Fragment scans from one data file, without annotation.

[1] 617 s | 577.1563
strong (>30%): 577.1548
weak (<5%): 335.0558 384.0825
